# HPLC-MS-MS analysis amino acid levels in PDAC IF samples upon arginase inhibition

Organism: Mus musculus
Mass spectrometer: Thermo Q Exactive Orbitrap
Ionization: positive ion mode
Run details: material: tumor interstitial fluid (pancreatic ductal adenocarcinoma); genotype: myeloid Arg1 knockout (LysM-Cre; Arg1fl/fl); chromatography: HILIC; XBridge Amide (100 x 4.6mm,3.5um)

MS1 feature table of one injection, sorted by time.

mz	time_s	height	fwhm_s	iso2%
141.138	12	6.4e4	17	-
167.154	17	4.7e4	17	-
116.071	32	7.3e5	97	-
83.058	34	7.8e4	40	-
240.065	51	5.9e4	201	-
222.055	57	6.6e5	202	-
146.019	63	2.0e5	193	-
394.648	77	3.0e4	168	-
84.057	78	8.3e4	84	-
123.055	85	3.7e5	9	-
84.057	105	8.3e4	14	-
83.052	115	2.9e4	11	-
206.077	117	6.2e4	201	-
223.058	117	5.6e4	202	-
83.058	123	7.3e4	26	-
84.057	125	7.7e4	32	-
116.071	132	7.0e5	54	-
121.974	148	4.6e4	191	-
110.071	148	3.8e4	163	-
81.047	151	3.6e4	26	-
84.057	152	7.9e4	11	-
84.057	160	7.3e4	15	-
83.052	163	3.1e4	23	-
111.066	179	3.0e4	146	-
96.056	180	4.0e4	112	-
81.047	183	3.5e4	55	-
491.291	193	2.9e4	9	-
234.185	194	1.1e5	15	-
81.047	194	3.3e4	14	-
483.178	197	4.3e4	9	-
461.196	199	6.1e4	11	-
492.323	199	5.1e4	11	-
440.267	202	2.6e5	12	-
483.646	202	4.0e4	9	-
389.305	202	3.7e4	10	-
387.289	202	2.9e4	9	-
431.382	205	3.5e5	7	-
429.372	205	2.8e5	10	-
389.253	205	4.2e4	6	-
457.320	205	2.7e4	9	-
463.331	206	2.5e5	14	-
421.284	206	2.5e5	13	-
337.273	206	1.2e5	16	-
361.273	206	1.1e5	13	-
444.297	206	1.0e5	10	-
371.315	206	4.7e4	10	-
486.451	206	3.7e4	7	-
391.283	206	3.5e4	10	-
369.351	208	2.1e5	15	-
488.324	208	1.0e5	11	-
480.156	208	9.2e4	7	-
371.101	208	6.2e4	9	-
379.237	208	6.1e4	10	-
464.313	208	5.5e4	7	-
490.344	208	5.4e4	10	-
488.393	208	5.2e4	8	-
445.635	208	5.1e4	7	-
454.246	208	4.5e4	9	-
463.129	208	4.3e4	8	-
364.342	208	4.1e4	12	-
436.281	208	3.9e4	7	-
496.375	208	3.8e4	7	-
367.335	208	2.8e4	10	-
340.292	208	2.8e4	6	-
416.267	209	2.8e5	15	-
400.253	209	2.0e5	6	-
462.146	209	1.5e5	13	-
83.063	209	8.6e4	16	-
429.288	209	8.4e4	8	-
457.284	209	8.3e4	15	-
488.433	209	7.4e4	16	-
226.216	209	6.6e4	11	-
443.304	209	6.0e4	10	-
372.241	209	5.7e4	10	-
455.253	209	4.1e4	6	-
292.284	209	3.4e4	7	-
440.409	209	3.3e4	7	-
81.070	211	2.0e5	11	-
237.185	211	1.4e5	11	-
373.121	211	1.0e5	14	-
452.313	211	4.8e4	7	-
340.320	211	4.4e4	7	-
343.154	211	4.4e4	7	-
420.404	211	4.3e4	6	-
180.174	211	3.9e4	7	-
163.148	212	6.9e5	13	-
254.211	212	4.1e5	10	-
272.222	212	4.0e5	11	-
181.158	212	3.9e5	10	-
211.169	212	3.8e5	11	-
245.174	212	2.8e5	11	-
457.303	212	2.6e5	15	-
149.132	212	2.3e5	11	-
131.085	212	1.8e5	10	-
95.085	212	1.8e5	10	-
128.107	212	1.7e5	13	-
389.095	212	1.6e5	14	-
147.117	212	1.3e5	13	-
238.216	212	1.2e5	11	-
121.101	212	1.2e5	18	-
